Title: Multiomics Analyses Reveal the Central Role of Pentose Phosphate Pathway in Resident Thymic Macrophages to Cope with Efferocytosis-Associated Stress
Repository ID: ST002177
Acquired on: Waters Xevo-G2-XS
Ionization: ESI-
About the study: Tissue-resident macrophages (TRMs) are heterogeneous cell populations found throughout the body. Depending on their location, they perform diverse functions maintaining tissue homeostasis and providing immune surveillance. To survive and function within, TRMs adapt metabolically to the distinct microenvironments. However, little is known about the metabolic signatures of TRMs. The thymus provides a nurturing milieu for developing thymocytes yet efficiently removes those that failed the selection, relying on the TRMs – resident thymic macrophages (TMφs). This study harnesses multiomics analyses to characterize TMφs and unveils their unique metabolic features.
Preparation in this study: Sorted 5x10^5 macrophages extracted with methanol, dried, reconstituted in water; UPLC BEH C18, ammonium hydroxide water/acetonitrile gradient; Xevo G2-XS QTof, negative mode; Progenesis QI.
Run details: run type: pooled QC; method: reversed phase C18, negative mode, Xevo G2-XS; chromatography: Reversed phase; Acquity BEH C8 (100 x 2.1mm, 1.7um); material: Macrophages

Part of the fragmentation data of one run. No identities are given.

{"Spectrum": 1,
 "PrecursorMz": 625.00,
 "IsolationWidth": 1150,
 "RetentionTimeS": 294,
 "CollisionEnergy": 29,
 "peaks": [[313.26, 999], [295.25, 907], [255.23, 650], [283.26, 187], [314.26, 186], [303.23, 168], [419.26, 161], [296.25, 153], [153.00, 132], [281.25, 108], [183.01, 103], [331.27, 83], [96.96, 73], [256.24, 73]]}

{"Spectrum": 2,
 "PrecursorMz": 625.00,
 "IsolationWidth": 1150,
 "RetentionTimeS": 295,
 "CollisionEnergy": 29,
 "peaks": [[313.26, 999], [295.25, 870], [255.23, 625], [283.26, 184], [314.26, 170], [303.23, 164], [419.26, 151], [296.25, 143], [153.00, 120], [281.25, 103], [183.01, 100], [331.27, 86], [96.96, 77], [256.24, 70]]}

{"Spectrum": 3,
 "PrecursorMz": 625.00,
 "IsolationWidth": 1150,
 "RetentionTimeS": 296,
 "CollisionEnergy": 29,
 "peaks": [[313.26, 999], [295.25, 878], [255.23, 617], [283.26, 180], [314.26, 177], [303.23, 164], [419.26, 151], [296.25, 148], [153.00, 117], [281.25, 109], [183.01, 101], [331.27, 86], [96.96, 76], [256.24, 67]]}

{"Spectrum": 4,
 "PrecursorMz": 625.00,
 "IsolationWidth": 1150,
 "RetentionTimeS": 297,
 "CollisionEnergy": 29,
 "peaks": [[313.26, 999], [295.25, 894], [255.23, 665], [283.26, 192], [314.26, 184], [303.23, 174], [296.25, 155], [419.26, 154], [153.00, 132], [281.25, 120], [183.01, 100], [96.96, 84], [331.27, 83], [256.24, 76]]}

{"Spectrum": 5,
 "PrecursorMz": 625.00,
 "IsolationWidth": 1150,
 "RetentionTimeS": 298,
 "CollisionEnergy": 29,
 "peaks": [[255.23, 999], [313.26, 320], [295.25, 271], [153.00, 230], [256.24, 113], [283.26, 59], [303.23, 56], [314.26, 55], [419.26, 51], [296.25, 46], [78.96, 44], [409.24, 35], [281.25, 34], [183.01, 33]]}

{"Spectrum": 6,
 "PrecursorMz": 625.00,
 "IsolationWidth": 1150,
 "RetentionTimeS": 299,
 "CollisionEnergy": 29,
 "peaks": [[255.23, 999], [153.00, 238], [313.26, 185], [295.25, 163], [256.24, 114], [409.24, 55], [283.26, 49], [78.96, 42], [303.23, 35], [314.26, 32], [419.26, 31], [296.25, 28], [281.25, 25], [255.36, 21]]}

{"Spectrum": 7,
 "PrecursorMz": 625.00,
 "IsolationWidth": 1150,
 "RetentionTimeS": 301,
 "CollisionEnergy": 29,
 "peaks": [[313.26, 999], [295.25, 839], [255.23, 812], [283.26, 217], [303.23, 189], [314.26, 169], [153.00, 161], [419.26, 159], [296.25, 146], [96.96, 130], [281.25, 120], [183.01, 109], [256.24, 90], [331.26, 86]]}

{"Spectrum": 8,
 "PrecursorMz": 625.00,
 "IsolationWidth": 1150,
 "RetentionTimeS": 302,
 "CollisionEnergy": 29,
 "peaks": [[465.30, 999], [313.26, 812], [96.96, 744], [295.25, 707], [255.23, 528], [466.31, 210], [283.26, 200], [303.23, 172], [419.26, 168], [314.26, 142], [296.25, 123], [153.00, 114], [281.25, 104], [183.01, 104]]}

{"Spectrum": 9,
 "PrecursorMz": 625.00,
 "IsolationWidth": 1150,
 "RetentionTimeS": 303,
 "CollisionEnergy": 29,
 "peaks": [[313.26, 999], [295.25, 821], [255.23, 749], [283.26, 270], [303.23, 269], [96.96, 267], [419.26, 241], [465.30, 192], [314.26, 169], [281.25, 169], [153.00, 154], [296.25, 138], [183.01, 126], [331.26, 90]]}

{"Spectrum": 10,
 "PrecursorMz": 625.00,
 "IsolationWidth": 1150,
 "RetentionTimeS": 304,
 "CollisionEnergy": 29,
 "peaks": [[313.26, 999], [255.23, 921], [295.25, 837], [419.26, 507], [283.26, 440], [303.23, 368], [281.25, 308], [153.00, 242], [805.50, 183], [314.26, 170], [96.96, 154], [183.01, 151], [296.25, 137], [437.27, 114]]}

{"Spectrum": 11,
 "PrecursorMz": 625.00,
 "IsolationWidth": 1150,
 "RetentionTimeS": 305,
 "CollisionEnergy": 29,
 "peaks": [[283.26, 999], [255.23, 508], [313.26, 428], [295.24, 357], [419.25, 279], [281.25, 236], [303.23, 226], [153.00, 165], [284.27, 154], [183.01, 83], [96.96, 78], [314.26, 72], [296.25, 66], [437.27, 63]]}

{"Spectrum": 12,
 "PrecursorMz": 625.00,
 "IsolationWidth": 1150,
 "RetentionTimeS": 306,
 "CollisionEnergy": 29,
 "peaks": [[283.26, 999], [255.23, 394], [419.26, 288], [313.26, 266], [295.25, 233], [303.23, 183], [284.27, 156], [281.25, 148], [153.00, 118], [781.50, 70], [196.04, 68], [183.01, 65], [480.31, 64], [96.96, 58]]}
